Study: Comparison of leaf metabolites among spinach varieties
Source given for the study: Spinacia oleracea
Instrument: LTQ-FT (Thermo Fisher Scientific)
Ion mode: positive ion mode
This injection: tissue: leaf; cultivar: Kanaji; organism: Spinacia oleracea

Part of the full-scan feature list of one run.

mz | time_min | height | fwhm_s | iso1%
377.042 | 0.42 | 9.4e4 | 61 | -
379.038 | 0.42 | 7.6e4 | 37 | -
236.184 | 0.42 | 6.5e4 | 45 | -
378.035 | 0.56 | 5.1e5 | 8 | -
380.032 | 0.73 | 1.6e5 | 8 | -
376.042 | 0.76 | 5.5e4 | 12 | -
235.181 | 0.79 | 2.7e5 | 7 | -
380.032 | 0.97 | 1.6e5 | 20 | -
376.044 | 0.97 | 5.6e4 | 8 | -
376.038 | 1.26 | 6.4e5 | 49 | -
235.180 | 1.36 | 3.4e5 | 47 | 15
376.038 | 1.62 | 6.0e5 | 39 | -
378.035 | 1.62 | 5.8e5 | 70 | 13
235.181 | 1.62 | 3.4e5 | 16 | 19
379.038 | 1.73 | 6.4e4 | 9 | 18
235.181 | 1.90 | 3.0e5 | 8 | 1
378.035 | 2.03 | 5.4e5 | 18 | -
235.180 | 2.03 | 3.1e5 | 14 | -
376.038 | 2.14 | 7.0e5 | 8 | 16
236.184 | 2.17 | 6.4e4 | 40 | -
378.035 | 2.26 | 4.9e5 | 12 | -
810.399 | 2.32 | 5.8e4 | 12 | -
236.184 | 2.47 | 6.0e4 | 30 | -
376.044 | 2.77 | 5.3e4 | 8 | -
810.399 | 2.91 | 6.4e4 | 16 | -
376.038 | 3.23 | 6.3e5 | 68 | 1
235.180 | 3.23 | 3.6e5 | 56 | 19
380.032 | 3.23 | 1.7e5 | 67 | 16
377.041 | 3.23 | 1.0e5 | 78 | 9
609.263 | 3.23 | 6.0e4 | 70 | 27
235.181 | 3.34 | 3.0e5 | 9 | 22
378.035 | 3.55 | 5.1e5 | 28 | -
376.042 | 3.74 | 5.0e4 | 23 | -
236.184 | 3.79 | 5.9e4 | 16 | -
236.184 | 3.88 | 7.8e4 | 10 | -
378.035 | 4.08 | 5.2e5 | 37 | 14
379.038 | 4.21 | 6.2e4 | 8 | 16
235.180 | 4.31 | 2.8e5 | 24 | 19
810.399 | 4.52 | 5.7e4 | 18 | -
378.035 | 4.61 | 4.5e5 | 9 | -
235.180 | 4.82 | 3.2e5 | 37 | 18
378.035 | 4.88 | 5.1e5 | 21 | 13
810.398 | 5.02 | 6.7e4 | 20 | -
376.042 | 5.05 | 5.2e4 | 10 | 9
235.180 | 5.29 | 3.1e5 | 12 | 18
236.184 | 5.32 | 5.7e4 | 10 | -
376.043 | 5.46 | 5.6e4 | 18 | -
236.184 | 5.49 | 7.1e4 | 32 | -
378.035 | 5.52 | 5.9e5 | 68 | 13
235.180 | 5.52 | 3.7e5 | 30 | 1
609.264 | 5.52 | 6.6e4 | 165 | 26
380.032 | 5.75 | 1.4e5 | 12 | -
235.180 | 6.05 | 3.7e5 | 24 | 13
235.165 | 6.22 | 3.4e6 | 10 | 15
703.480 | 6.22 | 5.1e5 | 7 | -
235.162 | 6.22 | 5.1e5 | 7 | 17
118.086 | 6.22 | 1.4e5 | 5 | -
236.165 | 6.22 | 5.3e4 | 9 | -
352.244 | 6.25 | 4.2e6 | 7 | 13
469.322 | 6.25 | 1.6e6 | 7 | 32
586.401 | 6.25 | 1.1e6 | 7 | 39
352.241 | 6.25 | 5.7e5 | 7 | -
1000.631 | 6.25 | 7.9e4 | 7 | -
1495.702 | 6.28 | 1.1e5 | 11 | -
118.086 | 6.31 | 1.4e5 | 11 | -
723.194 | 6.41 | 2.4e5 | 6 | -
378.034 | 6.41 | 5.3e4 | 10 | -
458.186 | 6.49 | 4.1e5 | 7 | 25
157.097 | 6.49 | 1.6e5 | 7 | -
458.182 | 6.49 | 5.5e4 | 10 | -
325.112 | 6.52 | 4.5e5 | 10 | 11
685.238 | 6.55 | 1.6e5 | 18 | 25
649.217 | 6.55 | 1.2e5 | 9 | 25
487.165 | 6.55 | 6.3e4 | 11 | -
1027.354 | 6.55 | 5.4e4 | 17 | 48
360.150 | 6.58 | 1.7e5 | 16 | -
343.123 | 6.58 | 6.4e4 | 17 | -
504.192 | 6.58 | 5.0e4 | 7 | -
325.106 | 6.58 | 4.8e4 | 11 | -
381.079 | 6.64 | 2.8e5 | 23 | 17
723.194 | 6.64 | 1.9e5 | 19 | -
1044.381 | 6.64 | 6.1e4 | 15 | 28
360.149 | 6.69 | 2.6e5 | 13 | -
702.265 | 6.69 | 1.6e5 | 19 | 28
543.132 | 6.72 | 2.4e5 | 10 | 21
522.202 | 6.72 | 1.7e5 | 10 | 18
287.123 | 6.72 | 1.4e5 | 5 | -
287.124 | 6.74 | 1.3e5 | 7 | -
263.016 | 6.77 | 1.0e5 | 11 | -
263.016 | 6.80 | 9.4e4 | 5 | -
242.087 | 6.80 | 4.9e4 | 11 | -
376.038 | 6.86 | 1.5e5 | 24 | 17
235.180 | 6.86 | 6.6e4 | 17 | -
613.158 | 6.93 | 3.1e5 | 5 | -
328.160 | 6.93 | 8.7e4 | 6 | -
1495.700 | 6.93 | 5.2e4 | 16 | -
308.091 | 6.95 | 2.7e6 | 6 | 14
308.089 | 6.95 | 5.0e5 | 6 | -
650.206 | 6.98 | 1.3e5 | 10 | -
159.112 | 6.98 | 6.9e4 | 8 | -
460.202 | 7.04 | 5.3e4 | 9 | -
378.035 | 7.06 | 1.2e5 | 37 | -
381.079 | 7.06 | 8.3e4 | 8 | -
381.079 | 7.16 | 8.6e4 | 10 | -
242.990 | 7.16 | 5.3e4 | 12 | -
251.069 | 7.16 | 4.9e4 | 8 | -
376.038 | 7.30 | 1.6e5 | 26 | -
378.035 | 7.30 | 1.2e5 | 11 | -
360.150 | 7.41 | 8.3e4 | 34 | 19
150.058 | 7.46 | 6.0e4 | 11 | -
150.058 | 7.54 | 6.8e4 | 11 | -
230.990 | 7.69 | 1.3e5 | 55 | 8
360.150 | 7.69 | 6.1e4 | 28 | -
210.061 | 7.72 | 9.6e4 | 7 | -
423.017 | 7.72 | 6.2e4 | 39 | -
402.087 | 7.72 | 5.1e4 | 10 | -
378.035 | 7.74 | 1.4e5 | 47 | -
235.180 | 7.77 | 7.7e4 | 92 | -
210.061 | 7.99 | 1.1e5 | 57 | -
402.087 | 8.02 | 5.4e4 | 25 | -
376.038 | 8.07 | 2.0e5 | 165 | -
378.035 | 8.73 | 1.4e5 | 64 | 15
235.180 | 8.84 | 8.2e4 | 7 | 22
210.061 | 8.84 | 4.9e4 | 23 | -
308.091 | 10.06 | 1.5e6 | 6 | -
308.088 | 10.06 | 2.5e5 | 6 | -
210.061 | 10.13 | 1.8e5 | 5 | -
378.035 | 10.13 | 1.6e5 | 59 | -
402.087 | 10.18 | 9.3e4 | 9 | -
500.048 | 10.18 | 7.7e4 | 10 | -
230.990 | 10.18 | 5.4e4 | 11 | -
596.061 | 10.18 | 5.3e4 | 9 | 44
404.034 | 10.18 | 5.0e4 | 7 | -
210.061 | 10.21 | 1.7e5 | 7 | -
378.035 | 10.35 | 1.4e5 | 39 | 15
235.180 | 10.44 | 8.0e4 | 32 | -
307.083 | 11.09 | 1.6e5 | 13 | 19
613.158 | 11.09 | 1.2e5 | 11 | 15
173.128 | 11.19 | 4.9e4 | 5 | -
182.081 | 11.25 | 5.6e4 | 36 | -
173.128 | 11.38 | 6.6e4 | 17 | -
378.035 | 11.69 | 1.4e5 | 60 | -
235.180 | 11.72 | 7.9e4 | 59 | 24
173.128 | 11.89 | 5.0e5 | 7 | 4
132.102 | 11.92 | 1.1e5 | 9 | -
173.126 | 11.92 | 5.6e4 | 11 | -
380.300 | 11.95 | 4.8e4 | 20 | -
182.081 | 12.08 | 2.9e5 | 9 | -
223.107 | 12.08 | 2.6e5 | 7 | -
223.107 | 12.08 | 5.8e4 | 8 | -
235.180 | 12.14 | 7.2e4 | 16 | -
378.035 | 12.17 | 1.2e5 | 34 | -
173.128 | 12.30 | 6.3e5 | 12 | 11
132.102 | 12.30 | 9.2e4 | 7 | -
380.300 | 12.30 | 5.0e4 | 12 | -
173.128 | 12.33 | 6.1e5 | 5 | 12
173.129 | 12.33 | 8.6e4 | 10 | -
173.128 | 12.61 | 5.9e4 | 16 | -
235.180 | 12.64 | 8.2e4 | 18 | -
378.035 | 12.79 | 1.5e5 | 33 | 15
199.192 | 13.02 | 7.9e4 | 7 | -
538.127 | 13.08 | 6.0e4 | 7 | -
209.128 | 13.47 | 4.9e4 | 10 | -
235.180 | 13.62 | 9.1e4 | 70 | -
378.035 | 13.67 | 1.6e5 | 65 | 2
380.032 | 13.82 | 4.8e4 | 61 | -
198.112 | 13.93 | 6.3e4 | 12 | -
235.180 | 14.05 | 9.2e4 | 14 | -
402.196 | 14.13 | 1.0e5 | 10 | 17
198.112 | 14.16 | 1.9e5 | 10 | 10
239.139 | 14.16 | 1.1e5 | 10 | 15
582.275 | 14.16 | 5.9e4 | 8 | -
418.170 | 14.31 | 6.7e4 | 12 | -
359.154 | 14.31 | 4.7e4 | 6 | 39
166.086 | 14.35 | 7.4e4 | 8 | -
207.113 | 14.38 | 1.6e5 | 8 | -
359.154 | 14.38 | 1.1e5 | 7 | -
207.113 | 14.50 | 1.1e6 | 10 | 16
166.086 | 14.50 | 6.6e5 | 8 | 10
207.110 | 14.50 | 1.4e5 | 10 | 22
380.032 | 14.50 | 5.7e4 | 50 | -
166.084 | 14.52 | 7.3e4 | 6 | -
166.086 | 14.57 | 4.6e5 | 10 | 14
166.087 | 14.57 | 6.4e4 | 8 | -
207.113 | 14.66 | 8.4e4 | 6 | -
651.251 | 14.66 | 5.2e4 | 6 | -
376.038 | 15.21 | 2.2e5 | 327 | 14
298.097 | 16.29 | 4.8e4 | 5 | -
378.035 | 16.52 | 1.7e5 | 25 | -
385.185 | 16.59 | 5.3e4 | 9 | -
965.276 | 16.67 | 1.7e5 | 9 | 44
235.181 | 16.85 | 9.9e4 | 10 | 23
307.806 | 16.85 | 8.7e4 | 6 | -
206.100 | 16.91 | 8.3e4 | 7 | -
205.098 | 16.93 | 1.2e5 | 15 | -
246.122 | 16.93 | 5.7e4 | 10 | -
205.097 | 16.96 | 1.0e6 | 11 | 10
246.123 | 16.96 | 4.8e5 | 11 | 13
409.187 | 16.96 | 2.3e5 | 7 | -
593.197 | 16.99 | 2.1e5 | 11 | 24
